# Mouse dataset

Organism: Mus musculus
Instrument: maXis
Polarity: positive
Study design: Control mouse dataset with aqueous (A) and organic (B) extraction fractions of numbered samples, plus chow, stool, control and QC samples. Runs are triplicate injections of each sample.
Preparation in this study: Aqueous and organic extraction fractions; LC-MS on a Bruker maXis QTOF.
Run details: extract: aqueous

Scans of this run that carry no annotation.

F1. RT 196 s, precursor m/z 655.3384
m/z 116.0696 [333] 155.0796 [184] 166.0845 [245] 167.0853 [183] 171.1111 [420] 184.0717 [333] 199.1060 [794] 212.0649 [333] 217.1136 [288] 227.1028 [363] 229.0917 [999] 307.1443 [241] 314.1696 [779] 342.1755 [426].

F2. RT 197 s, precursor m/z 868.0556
m/z 185.0916 [496] 195.1103 [327] 207.1102 [315] 213.0822 [574] 284.1261 [370] 308.1584 [395] 327.1747 [491] 454.2247 [410] 460.2018 [999] 528.2001 [571] 545.2057 [378] 656.2444 [355] 829.0186 [320] 866.3482 [790].

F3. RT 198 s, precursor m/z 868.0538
m/z 118.0855 [306] 185.0916 [383] 189.1207 [475] 213.0873 [665] 227.1039 [319] 244.0945 [374] 284.1281 [379] 326.1685 [357] 363.1498 [317] 395.1470 [304] 460.2010 [999] 545.2302 [300] 633.2425 [486] 866.3527 [866].

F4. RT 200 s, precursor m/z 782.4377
m/z 169.0959 [101] 201.1184 [55] 244.1306 [183] 254.1467 [72] 272.1600 [97] 341.1800 [999] 342.1830 [181] 343.1955 [63] 353.2173 [72] 371.2321 [97] 412.2130 [100] 424.2536 [66] 442.2651 [92] 782.4382 [84].

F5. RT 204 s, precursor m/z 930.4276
m/z 129.1022 [223] 159.1144 [197] 185.0883 [361] 187.1060 [210] 205.1182 [999] 213.0872 [965] 326.1695 [412] 337.2035 [224] 454.2332 [290] 643.2488 [220] 726.3265 [223] 829.3837 [287] 862.0755 [191] 930.4371 [244].

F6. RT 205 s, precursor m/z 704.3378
m/z 126.0528 [328] 129.1036 [999] 147.0816 [258] 183.1465 [253] 203.1025 [277] 213.0844 [317] 215.1339 [260] 240.1311 [277] 242.1124 [297] 420.2128 [249] 444.2639 [251] 471.7404 [277] 554.2734 [255] 704.3392 [548].

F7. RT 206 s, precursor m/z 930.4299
m/z 129.1008 [294] 185.0903 [702] 205.1187 [999] 213.0866 [670] 243.1091 [287] 326.1705 [912] 343.1938 [264] 454.2284 [429] 669.3292 [309] 726.3253 [543] 829.0302 [291] 829.7046 [249] 843.8845 [371] 930.4221 [297].

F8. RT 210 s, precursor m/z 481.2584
m/z 110.0714 [415] 129.1007 [473] 136.0751 [378] 167.0980 [213] 167.1212 [189] 185.0974 [213] 187.1096 [193] 200.0982 [224] 203.1047 [193] 212.0963 [213] 231.0970 [200] 391.6631 [210] 444.2226 [187] 481.2612 [999].

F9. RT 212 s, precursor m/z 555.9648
m/z 110.0709 [338] 129.1021 [615] 166.0875 [999] 171.1120 [660] 197.1282 [416] 199.1048 [457] 203.0715 [317] 213.1224 [362] 214.1516 [336] 215.1405 [398] 286.0923 [328] 329.2330 [349] 341.1309 [320] 523.2613 [336].

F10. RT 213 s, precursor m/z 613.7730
m/z 110.0744 [358] 120.0786 [999] 129.1005 [350] 155.0804 [535] 165.1015 [597] 200.0527 [299] 205.0941 [481] 211.1378 [326] 217.0815 [328] 231.0971 [358] 242.0897 [303] 259.1096 [370] 276.1308 [461] 302.1399 [479].

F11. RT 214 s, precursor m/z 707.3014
m/z 129.0676 [324] 129.1049 [403] 159.1137 [398] 185.0903 [819] 187.1056 [398] 196.0604 [570] 205.1207 [999] 213.0851 [536] 214.0888 [327] 243.1071 [567] 284.1209 [575] 326.1687 [628] 327.2036 [340] 590.2669 [358].

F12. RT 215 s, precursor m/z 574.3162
m/z 110.0728 [337] 129.1011 [291] 136.0774 [252] 156.0747 [237] 173.1248 [235] 177.1018 [201] 181.0560 [237] 187.1461 [253] 209.0555 [260] 226.0818 [438] 243.1065 [999] 312.1311 [396] 313.1212 [267] 357.1852 [208].

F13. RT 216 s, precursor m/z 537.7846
m/z 110.0710 [213] 120.0814 [196] 129.1018 [230] 136.0769 [212] 159.1125 [234] 173.1270 [999] 187.1094 [236] 201.1218 [782] 204.1322 [160] 215.1410 [179] 229.1171 [402] 259.0884 [187] 319.1629 [151] 358.1593 [182].

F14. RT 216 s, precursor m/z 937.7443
m/z 159.1133 [337] 185.0915 [549] 196.0573 [247] 205.1152 [746] 213.0853 [520] 219.1313 [999] 326.1726 [411] 454.2326 [413] 656.2343 [378] 875.8919 [288] 884.3735 [298] 884.8878 [434] 890.8885 [259] 937.7468 [315].

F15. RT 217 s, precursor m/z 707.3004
m/z 129.1013 [607] 159.1116 [322] 171.0757 [309] 183.1481 [616] 185.0903 [857] 187.1100 [616] 205.1180 [723] 213.0849 [999] 240.0984 [313] 259.1039 [267] 310.0633 [280] 326.1658 [605] 472.2491 [287] 587.2150 [272].

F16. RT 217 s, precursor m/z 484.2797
m/z 129.1016 [656] 142.0598 [192] 167.0441 [234] 181.0967 [222] 184.0705 [767] 195.0387 [277] 199.1088 [212] 201.0979 [303] 212.0667 [374] 226.1542 [709] 229.0917 [999] 297.1904 [208] 331.2347 [204] 428.2869 [351].

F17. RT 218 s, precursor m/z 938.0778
m/z 185.0917 [352] 205.1163 [324] 213.0896 [367] 219.1331 [999] 220.1314 [352] 284.1207 [472] 413.1651 [785] 454.2230 [347] 528.1987 [352] 820.3708 [386] 828.8569 [384] 832.6774 [341] 884.3903 [371] 884.8735 [628].

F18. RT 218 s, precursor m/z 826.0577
m/z 101.0687 [325] 169.1345 [376] 205.1172 [999] 241.0789 [405] 250.1185 [325] 334.1614 [526] 345.1346 [433] 422.2394 [552] 423.2376 [323] 444.2100 [371] 451.2241 [354] 462.2143 [441] 606.9442 [379] 755.3788 [467].

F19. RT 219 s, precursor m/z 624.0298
m/z 477.9865 [49] 540.0060 [104] 558.0160 [41] 622.0286 [999].

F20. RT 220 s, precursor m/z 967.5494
m/z 138.0492 [130] 205.1198 [151] 227.0982 [121] 229.0941 [104] 342.1813 [183] 428.2842 [253] 460.2067 [126] 608.3467 [96] 626.3837 [219] 627.3711 [120] 719.7593 [97] 754.6157 [101] 965.4010 [116] 967.5480 [999].

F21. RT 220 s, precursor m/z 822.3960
m/z 120.0832 [69] 155.0804 [171] 253.1201 [69] 274.1563 [72] 285.1205 [95] 302.1507 [146] 389.1765 [70] 398.2027 [115] 407.1909 [999] 408.1930 [177] 416.2042 [65] 494.2195 [141] 699.3465 [74] 822.3969 [235].

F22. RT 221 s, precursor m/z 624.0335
m/z 540.0057 [135] 558.0130 [45] 622.0290 [999].

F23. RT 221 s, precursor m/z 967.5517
m/z 199.1087 [147] 226.1514 [221] 230.1019 [139] 240.1353 [159] 342.1743 [264] 367.1725 [148] 373.1698 [140] 428.2897 [354] 429.2864 [178] 460.2105 [210] 575.2293 [153] 626.3770 [174] 836.4715 [150] 967.5544 [999].

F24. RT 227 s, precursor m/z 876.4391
m/z 185.0880 [96] 356.1560 [109] 413.1727 [144] 470.2033 [150] 488.1857 [96] 503.2805 [164] 573.2888 [136] 574.3181 [101] 583.2806 [178] 601.2871 [207] 688.3658 [174] 727.3405 [116] 745.3367 [131] 876.4407 [999].

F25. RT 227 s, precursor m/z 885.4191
m/z 130.0511 [230] 145.0598 [237] 173.0560 [471] 199.1427 [380] 229.1151 [246] 302.0966 [999] 303.0979 [419] 373.1726 [348] 401.1617 [692] 402.1919 [339] 500.2384 [387] 557.2883 [289] 625.3264 [287] 820.3837 [287].

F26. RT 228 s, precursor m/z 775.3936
m/z 129.1030 [474] 136.0732 [455] 202.0800 [528] 342.1334 [323] 369.1538 [617] 387.1646 [396] 472.2464 [493] 500.2490 [404] 503.2626 [329] 539.2562 [369] 557.2754 [428] 604.8461 [450] 757.3837 [466] 775.3872 [999].

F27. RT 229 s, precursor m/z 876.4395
m/z 311.1612 [145] 374.1722 [166] 446.2523 [236] 452.1861 [153] 470.1906 [207] 482.2343 [210] 488.2105 [255] 503.2780 [297] 573.2981 [202] 583.2787 [339] 601.2896 [353] 640.3078 [182] 688.3475 [150] 876.4400 [999].

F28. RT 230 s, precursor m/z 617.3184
m/z 102.0555 [420] 129.1011 [999] 130.0677 [450] 136.0756 [458] 155.0843 [422] 173.1279 [497] 185.0929 [453] 200.1417 [505] 226.1172 [679] 229.1173 [519] 290.9219 [414] 501.2614 [472] 540.0071 [687] 558.0165 [480].

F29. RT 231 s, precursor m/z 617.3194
m/z 102.0528 [587] 120.0804 [513] 129.1022 [831] 136.0748 [621] 141.1000 [576] 147.0755 [681] 169.0923 [606] 240.1289 [494] 249.1230 [464] 286.1086 [595] 290.9287 [498] 395.1855 [471] 540.0096 [999] 558.0109 [737].

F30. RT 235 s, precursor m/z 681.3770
m/z 136.0741 [542] 201.1271 [295] 223.1090 [311] 358.2139 [347] 386.2065 [638] 397.2451 [358] 424.2582 [304] 434.7358 [508] 435.2407 [349] 483.2607 [435] 575.3013 [338] 622.0339 [999] 647.3524 [331] 674.3538 [389].

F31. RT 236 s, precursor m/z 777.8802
m/z 133.0635 [332] 159.0768 [240] 171.1095 [230] 187.1012 [237] 215.1042 [265] 217.0822 [328] 227.0650 [570] 228.0987 [233] 245.0788 [633] 288.1125 [332] 316.1142 [999] 317.1159 [298] 387.1490 [411] 632.8779 [233].

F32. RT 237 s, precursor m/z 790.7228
m/z 129.1021 [328] 132.0998 [315] 157.0878 [302] 187.1436 [999] 188.1442 [400] 212.0990 [402] 217.0829 [443] 238.1225 [291] 239.1168 [308] 249.0983 [324] 288.1186 [371] 451.7152 [517] 497.2733 [298] 649.8098 [295].

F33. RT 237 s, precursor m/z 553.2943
m/z 120.0812 [569] 129.1035 [647] 143.1189 [999] 171.1124 [415] 199.1028 [511] 201.1234 [440] 267.1064 [774] 337.1527 [369] 346.1539 [531] 356.1450 [453] 373.1613 [501] 465.2089 [387] 468.2409 [448] 468.7363 [402].

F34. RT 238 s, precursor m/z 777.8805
m/z 120.0769 [306] 129.1016 [286] 133.0627 [365] 171.1129 [391] 187.0733 [361] 215.1027 [389] 226.1122 [302] 227.0657 [800] 228.0684 [289] 244.0928 [328] 245.0741 [577] 316.1132 [999] 387.1491 [540] 468.2399 [282].

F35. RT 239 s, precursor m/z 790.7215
m/z 136.0755 [263] 187.1429 [999] 215.1397 [460] 217.0873 [488] 230.1117 [276] 243.1300 [315] 257.1191 [257] 267.1060 [313] 378.1395 [313] 451.7126 [509] 501.2440 [369] 585.2869 [326] 707.9947 [261] 753.3884 [280].

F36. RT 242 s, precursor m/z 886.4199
m/z 110.0693 [492] 156.0793 [999] 185.1649 [828] 203.1013 [382] 213.1627 [905] 265.1154 [644] 269.1613 [359] 369.1417 [398] 370.2028 [687] 455.1941 [371] 517.2006 [519] 553.3039 [390] 578.2780 [804] 579.2745 [386].

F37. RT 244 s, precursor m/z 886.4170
m/z 136.0730 [600] 156.0741 [915] 174.0567 [715] 181.0943 [594] 255.0679 [999] 265.1110 [624] 269.1564 [624] 293.1115 [793] 331.1224 [594] 370.2151 [606] 578.2786 [793] 597.8143 [606] 751.3156 [672] 819.9595 [678].

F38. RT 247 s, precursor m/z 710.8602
m/z 129.1025 [370] 167.0819 [407] 173.1283 [332] 203.1024 [258] 226.1196 [272] 251.1058 [320] 260.1070 [279] 261.1115 [210] 286.1306 [285] 329.1820 [237] 417.1884 [297] 435.1890 [999] 456.2430 [203] 630.3103 [212].

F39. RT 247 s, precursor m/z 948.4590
m/z 187.0772 [189] 227.0660 [177] 229.1262 [93] 258.1462 [104] 268.0942 [106] 288.1170 [92] 301.1491 [123] 304.1191 [98] 316.1107 [999] 387.1500 [305] 388.1484 [120] 714.3163 [95] 816.2861 [108] 832.3958 [101].

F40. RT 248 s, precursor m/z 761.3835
m/z 129.1013 [667] 133.0612 [420] 144.0646 [224] 169.0980 [296] 187.0698 [263] 227.0651 [548] 228.0656 [222] 240.1315 [396] 245.0752 [449] 286.1058 [236] 288.1206 [435] 316.1120 [999] 387.1501 [340] 761.3823 [635].

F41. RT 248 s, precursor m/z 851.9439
m/z 159.1127 [83] 182.0814 [185] 187.1061 [160] 209.0881 [128] 213.1218 [166] 229.1191 [118] 279.1321 [999] 280.1366 [122] 397.7148 [90] 408.1743 [114] 424.1872 [101] 620.3632 [90] 837.3123 [81] 843.3989 [111].

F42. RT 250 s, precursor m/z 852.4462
m/z 159.1111 [83] 165.0521 [47] 181.0990 [65] 182.0803 [118] 187.1060 [118] 226.1500 [51] 229.1167 [48] 255.0649 [49] 279.1328 [999] 280.1367 [147] 286.1745 [79] 390.1605 [49] 408.1713 [85] 712.8949 [48].

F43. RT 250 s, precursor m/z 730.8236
m/z 110.0723 [233] 120.0798 [999] 129.0999 [307] 155.1050 [260] 165.1032 [614] 177.0973 [375] 201.1220 [323] 216.1431 [235] 221.0824 [233] 253.1154 [325] 276.1363 [645] 297.1255 [295] 423.2002 [245] 517.7396 [233].

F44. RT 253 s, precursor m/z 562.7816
m/z 120.0792 [999] 143.1166 [444] 157.0966 [292] 175.1078 [288] 183.1494 [475] 185.0915 [456] 201.1193 [323] 203.1008 [343] 215.1373 [401] 272.1678 [364] 284.1259 [314] 300.1179 [280] 318.1305 [331] 543.2464 [319].

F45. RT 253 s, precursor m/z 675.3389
m/z 110.0719 [239] 120.0809 [281] 129.1018 [999] 130.1017 [255] 136.0722 [293] 173.0956 [242] 173.1261 [261] 209.0874 [240] 226.1171 [488] 292.1339 [218] 475.3257 [257] 514.7866 [276] 640.3101 [212] 675.3368 [315].

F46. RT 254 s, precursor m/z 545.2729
m/z 110.0699 [999] 115.0896 [198] 120.0813 [417] 129.1012 [377] 136.0751 [310] 167.0838 [230] 181.0590 [225] 201.1218 [293] 285.1364 [303] 303.1460 [453] 352.1976 [219] 380.1909 [205] 381.2265 [192] 518.7754 [228].

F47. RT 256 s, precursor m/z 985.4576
m/z 302.1468 [243] 361.1820 [129] 371.1656 [110] 389.1838 [205] 398.2023 [136] 570.2554 [999] 571.2554 [450] 657.2842 [235] 717.3536 [112] 717.3663 [186] 718.3516 [142] 804.3901 [138] 805.3934 [104] 985.4566 [602].

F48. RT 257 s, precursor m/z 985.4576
m/z 155.0791 [223] 242.1115 [137] 269.1081 [139] 274.1580 [152] 302.1478 [137] 389.1802 [236] 398.1996 [147] 570.2536 [999] 571.2538 [569] 657.2894 [261] 658.2816 [118] 699.3356 [181] 717.3556 [132] 985.4589 [590].

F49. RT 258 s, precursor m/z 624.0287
m/z 477.9886 [44] 540.0043 [126] 622.0280 [999].

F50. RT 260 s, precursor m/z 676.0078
m/z 101.0700 [414] 110.0711 [518] 129.1001 [825] 133.0634 [419] 138.0658 [486] 223.1546 [522] 226.1189 [489] 233.1483 [999] 244.0903 [464] 251.1481 [728] 514.7684 [387] 529.2324 [631] 570.7913 [552] 571.3002 [394].

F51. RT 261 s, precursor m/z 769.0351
m/z 120.0804 [260] 133.0612 [364] 202.0811 [99] 203.0631 [195] 217.0844 [133] 220.0914 [229] 235.1077 [999] 236.1096 [231] 259.1013 [152] 263.1008 [329] 276.1298 [102] 277.1163 [195] 414.1657 [108] 550.3022 [85].

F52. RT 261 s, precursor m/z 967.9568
m/z 136.0752 [999] 182.0779 [500] 185.1633 [755] 211.1462 [471] 239.1035 [632] 265.1140 [373] 293.1133 [763] 328.1873 [433] 350.1268 [419] 368.1462 [508] 503.2415 [442] 531.2064 [666] 741.3441 [976] 967.9612 [807].

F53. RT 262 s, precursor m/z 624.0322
m/z 477.9892 [53] 540.0043 [140] 622.0287 [999].

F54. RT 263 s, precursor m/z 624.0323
m/z 477.9873 [47] 540.0044 [139] 558.0146 [49] 622.0289 [999].

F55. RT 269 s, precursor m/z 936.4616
m/z 227.1752 [429] 244.0928 [399] 314.0923 [283] 355.2318 [518] 397.2077 [445] 412.1785 [280] 413.1723 [331] 470.2597 [465] 638.3507 [547] 656.3552 [292] 710.3014 [283] 772.4026 [353] 934.4463 [290] 936.4614 [999].

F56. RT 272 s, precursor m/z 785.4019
m/z 110.0692 [300] 130.0466 [482] 147.0745 [999] 169.1323 [341] 173.1262 [294] 211.1447 [371] 226.1562 [369] 244.0917 [388] 251.1508 [568] 260.1558 [472] 459.2071 [375] 530.2259 [527] 634.8118 [440] 635.3168 [341].

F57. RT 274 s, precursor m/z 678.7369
m/z 129.1015 [692] 171.1102 [999] 187.1083 [442] 200.1400 [370] 202.0817 [589] 226.1518 [566] 228.1317 [359] 270.1830 [383] 284.1218 [557] 300.1557 [345] 519.8544 [351] 587.3722 [347] 622.0233 [374] 678.7295 [785].

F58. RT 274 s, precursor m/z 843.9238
m/z 110.0711 [351] 129.1033 [999] 187.1392 [528] 215.1365 [374] 245.1878 [645] 254.1476 [456] 271.0562 [428] 272.1102 [366] 530.7905 [346] 568.2668 [356] 577.2843 [412] 712.8305 [425] 713.3295 [453] 778.3606 [407].

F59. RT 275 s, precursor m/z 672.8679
m/z 120.0781 [171] 129.1041 [229] 155.1136 [194] 157.0919 [205] 169.1018 [162] 173.1275 [999] 183.1485 [421] 201.1222 [226] 258.1460 [328] 272.1667 [216] 345.1763 [173] 500.2830 [223] 500.7828 [264] 615.3585 [353].

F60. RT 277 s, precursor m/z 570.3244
m/z 110.0711 [222] 129.1015 [192] 183.1458 [352] 186.1211 [159] 200.1386 [188] 211.1409 [170] 217.1324 [999] 218.1408 [221] 235.1067 [204] 243.1329 [206] 245.1288 [425] 246.1268 [195] 263.1340 [220] 360.1846 [287].

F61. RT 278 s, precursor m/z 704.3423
m/z 101.0682 [337] 110.0748 [313] 129.1036 [428] 169.1331 [306] 173.0929 [324] 173.1290 [345] 187.1073 [361] 191.0988 [433] 200.1382 [999] 201.1195 [340] 298.1822 [306] 317.1209 [311] 425.2143 [300] 643.9991 [462].

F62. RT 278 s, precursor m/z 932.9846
m/z 169.0939 [450] 182.0786 [288] 271.0575 [257] 356.2252 [248] 639.3255 [239] 755.3939 [999] 755.8860 [591] 756.3932 [334] 839.4097 [367] 839.9426 [261] 840.4310 [252] 872.4418 [277] 873.4653 [233] 919.4557 [250].

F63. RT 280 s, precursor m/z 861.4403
m/z 129.1017 [166] 136.0749 [313] 173.1317 [162] 182.0798 [230] 209.0956 [145] 269.1495 [143] 279.1313 [999] 280.1364 [267] 298.1346 [184] 339.1636 [137] 364.1886 [137] 387.2288 [160] 493.2872 [184] 633.3134 [143].

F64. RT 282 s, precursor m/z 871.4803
m/z 120.0804 [256] 185.0912 [256] 243.1072 [330] 312.1270 [353] 330.1398 [294] 425.2143 [530] 426.2114 [281] 443.2234 [543] 539.2857 [262] 556.3041 [281] 643.3380 [999] 644.3433 [315] 651.3345 [286] 871.4777 [338].

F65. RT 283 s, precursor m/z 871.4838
m/z 229.1515 [458] 243.1072 [999] 312.1284 [503] 330.1399 [699] 425.2146 [778] 426.2139 [301] 443.2220 [535] 444.2095 [277] 556.3030 [601] 557.3058 [356] 625.3260 [281] 643.3409 [641] 644.3419 [448] 871.4752 [584].

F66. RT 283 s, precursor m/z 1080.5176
m/z 345.1443 [239] 369.1736 [296] 430.2227 [263] 440.2099 [592] 458.2238 [616] 459.2152 [270] 543.3085 [231] 571.3087 [245] 572.3239 [255] 669.3304 [243] 685.3419 [284] 786.3876 [304] 897.4382 [251] 1080.5156 [999].

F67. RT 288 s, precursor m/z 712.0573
m/z 110.0702 [320] 120.0775 [352] 129.0999 [490] 141.1038 [387] 147.0738 [407] 156.0747 [407] 173.1280 [999] 201.1230 [516] 226.1612 [313] 243.1326 [370] 300.1882 [380] 301.1921 [403] 326.1687 [460] 419.2375 [444].

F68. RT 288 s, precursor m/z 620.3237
m/z 269.9364 [70] 291.9391 [80] 331.9515 [121] 351.9603 [77] 393.9705 [222] 413.9781 [179] 415.9713 [144] 455.9868 [159] 457.9816 [100] 475.9908 [174] 477.9865 [350] 540.0050 [999] 541.0059 [120] 558.0162 [298].

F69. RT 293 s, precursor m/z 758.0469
m/z 129.1024 [999] 155.0797 [325] 158.0899 [251] 186.0885 [275] 209.0917 [386] 240.1335 [380] 278.1065 [253] 289.0862 [336] 300.1588 [270] 316.1310 [290] 346.1011 [294] 478.7780 [251] 703.3649 [310] 758.0520 [386].

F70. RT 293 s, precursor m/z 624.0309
m/z 477.9896 [51] 540.0048 [139] 558.0145 [46] 622.0287 [999].

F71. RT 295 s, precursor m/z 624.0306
m/z 477.9894 [56] 540.0053 [108] 558.0148 [41] 622.0287 [999].

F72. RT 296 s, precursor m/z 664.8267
m/z 101.0694 [292] 120.0807 [554] 129.1004 [339] 157.0955 [299] 173.1293 [341] 177.1008 [467] 185.0921 [500] 187.1050 [286] 199.1783 [272] 211.1464 [288] 282.1754 [284] 288.1295 [388] 492.2096 [379] 622.0284 [999].

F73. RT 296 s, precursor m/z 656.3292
m/z 104.0531 [289] 120.0813 [354] 129.1002 [460] 146.0617 [637] 173.1266 [424] 201.1230 [307] 226.1497 [206] 229.1591 [230] 231.1138 [240] 244.1637 [999] 303.1121 [294] 370.2089 [226] 374.1363 [220] 572.2144 [332].

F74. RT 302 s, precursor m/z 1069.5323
m/z 462.2679 [319] 480.2727 [999] 500.2130 [908] 501.2126 [359] 518.2250 [695] 537.2385 [281] 538.2743 [590] 979.4778 [567] 980.4909 [666] 997.4892 [824] 998.4893 [944] 999.5015 [321] 1015.4921 [463] 1016.4955 [468].

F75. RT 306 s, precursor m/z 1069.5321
m/z 480.2785 [608] 500.2140 [792] 518.2239 [828] 536.2319 [348] 538.2803 [629] 979.4800 [805] 980.4756 [375] 981.4783 [294] 997.4877 [999] 998.4896 [658] 999.5057 [368] 1015.5005 [642] 1016.5083 [459] 1033.5320 [307].

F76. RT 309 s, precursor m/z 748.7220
m/z 131.1165 [371] 185.1633 [999] 186.1223 [439] 213.1585 [826] 214.1585 [277] 215.1376 [416] 242.1500 [439] 258.1061 [330] 323.1638 [241] 326.2419 [244] 340.1951 [269] 371.1928 [465] 407.1882 [354] 746.3846 [304].

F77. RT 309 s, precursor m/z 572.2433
m/z 184.0701 [251] 186.0735 [172] 516.1846 [304] 518.2184 [228] 534.1902 [397] 536.2047 [167] 552.2136 [712] 552.3091 [172] 553.2164 [446] 554.2416 [999] 555.2330 [440] 556.1984 [191] 563.2521 [167] 570.2300 [195].

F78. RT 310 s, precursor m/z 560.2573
m/z 121.0812 [110] 126.0216 [110] 129.1011 [207] 187.1487 [268] 201.1196 [112] 505.2100 [123] 522.2214 [289] 523.2318 [136] 524.2421 [234] 534.1956 [122] 544.2195 [141] 552.1931 [126] 558.2392 [451] 560.2578 [999].

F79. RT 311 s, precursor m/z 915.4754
m/z 172.1036 [399] 173.1242 [326] 272.1714 [440] 274.1551 [341] 302.1446 [332] 421.3484 [310] 459.2350 [444] 487.2215 [295] 615.3652 [544] 822.9425 [999] 823.4382 [864] 823.9352 [446] 824.4500 [351] 915.4744 [393].

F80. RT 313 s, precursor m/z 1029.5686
m/z 126.0207 [190] 335.2374 [155] 353.2455 [134] 460.2494 [193] 462.2626 [341] 478.2605 [545] 479.2636 [130] 480.2760 [922] 481.2805 [276] 496.2713 [999] 497.2722 [391] 498.2850 [186] 514.2819 [444] 515.2848 [190].

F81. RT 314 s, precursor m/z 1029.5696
m/z 126.0225 [115] 353.2452 [106] 355.2581 [97] 460.2493 [216] 462.2667 [329] 463.2716 [120] 478.2591 [372] 480.2757 [999] 481.2802 [160] 496.2716 [798] 497.2719 [256] 498.2849 [176] 514.2823 [241] 515.2829 [98].

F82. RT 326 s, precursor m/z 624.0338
m/z 477.9886 [49] 540.0053 [111] 622.0290 [999].

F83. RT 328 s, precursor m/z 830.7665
m/z 129.1019 [232] 173.1273 [999] 174.1293 [227] 187.1081 [198] 201.1221 [675] 205.1180 [400] 229.1192 [291] 259.0928 [168] 300.1934 [211] 328.1814 [178] 358.1568 [239] 359.1599 [177] 457.2328 [304] 570.2301 [188].

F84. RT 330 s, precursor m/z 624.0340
m/z 477.9899 [45] 540.0048 [122] 558.0160 [44] 622.0286 [999].

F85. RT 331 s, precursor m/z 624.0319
m/z 477.9892 [56] 540.0054 [128] 558.0156 [52] 622.0295 [999].

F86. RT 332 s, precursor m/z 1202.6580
m/z 280.1581 [202] 318.1777 [255] 399.2166 [202] 417.2559 [209] 429.2673 [552] 604.2964 [251] 645.3494 [400] 646.3557 [266] 675.3307 [327] 774.3973 [999] 775.3975 [367] 776.3983 [251] 1053.5656 [225] 1202.6624 [209].

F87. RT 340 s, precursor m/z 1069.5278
m/z 462.2647 [632] 463.2704 [284] 500.2113 [999] 501.2145 [273] 518.2261 [273] 538.2790 [328] 554.2399 [585] 555.2437 [213] 961.4751 [352] 962.4789 [213] 997.4880 [261] 1033.5055 [245] 1051.5306 [380] 1052.5197 [340].

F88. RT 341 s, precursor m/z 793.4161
m/z 319.2392 [136] 337.2496 [374] 338.2523 [121] 462.2649 [999] 463.2677 [375] 464.2690 [112] 480.2740 [265] 498.2853 [113] 500.2112 [458] 518.2181 [139] 520.2664 [123] 538.2793 [151] 554.2435 [170] 560.2596 [132].

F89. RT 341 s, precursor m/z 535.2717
m/z 126.0204 [194] 148.0030 [811] 319.2419 [200] 337.2494 [539] 395.2522 [286] 413.2639 [472] 462.2645 [999] 463.2672 [404] 464.2699 [166] 484.2480 [652] 500.2115 [452] 502.2544 [453] 518.2225 [327] 520.2648 [266].

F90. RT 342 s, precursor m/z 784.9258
m/z 319.2410 [105] 337.2500 [256] 338.2537 [111] 395.2530 [105] 413.2635 [176] 462.2646 [999] 463.2661 [360] 480.2735 [271] 484.2436 [148] 502.2532 [180] 520.2667 [238] 521.2709 [96] 538.2765 [686] 539.2815 [229].

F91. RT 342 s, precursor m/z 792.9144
m/z 337.2494 [352] 338.2547 [124] 462.2636 [999] 463.2706 [300] 464.2680 [208] 480.2766 [268] 500.2093 [730] 501.2152 [256] 518.2209 [225] 520.2656 [215] 538.2775 [197] 539.2780 [124] 554.2463 [335] 560.2583 [152].
